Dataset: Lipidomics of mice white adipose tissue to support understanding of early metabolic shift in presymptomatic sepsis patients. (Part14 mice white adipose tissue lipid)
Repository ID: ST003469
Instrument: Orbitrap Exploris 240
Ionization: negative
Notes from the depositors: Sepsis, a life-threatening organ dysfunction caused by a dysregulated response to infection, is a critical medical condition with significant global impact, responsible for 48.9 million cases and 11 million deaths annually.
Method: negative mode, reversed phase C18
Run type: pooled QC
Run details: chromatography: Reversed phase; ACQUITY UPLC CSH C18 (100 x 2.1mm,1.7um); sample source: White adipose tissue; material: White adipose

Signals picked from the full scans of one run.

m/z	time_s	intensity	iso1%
653.088	489	3.2e6	-
654.087	490	2.8e6	60
745.067	490	1.6e6	-
203.082	490	1.3e6	-
861.182	490	1.1e6	-
713.145	490	7.7e5	-
820.172	491	1.3e6	-
745.250	491	7.1e5	-
812.128	491	1.0e6	-
671.098	492	3.1e6	53
744.071	492	1.4e6	-
813.126	492	8.7e5	55
595.124	492	7.1e5	-
765.525	492	2.1e6	34
743.253	492	1.2e6	-
760.548	492	9.3e5	-
743.277	492	6.2e5	-
674.097	492	5.5e5	-
811.128	493	1.3e6	-
901.178	493	1.2e6	59
865.593	493	6.6e5	-
892.173	494	6.4e5	-
830.583	494	4.7e5	-
859.183	494	8.1e5	-
862.184	494	7.3e5	-
887.111	494	3.6e5	-
799.608	495	8.3e5	-
860.184	495	7.5e5	-
918.206	495	3.4e5	-
570.086	496	1.7e6	46
882.192	496	1.5e6	-
952.180	496	8.1e5	-
930.114	496	6.5e5	85
736.549	496	5.1e5	-
962.051	496	4.4e5	51
921.085	496	4.2e5	-
1044.176	496	3.6e5	-
879.194	496	3.7e6	-
523.080	496	2.5e6	-
900.180	496	7.6e5	-
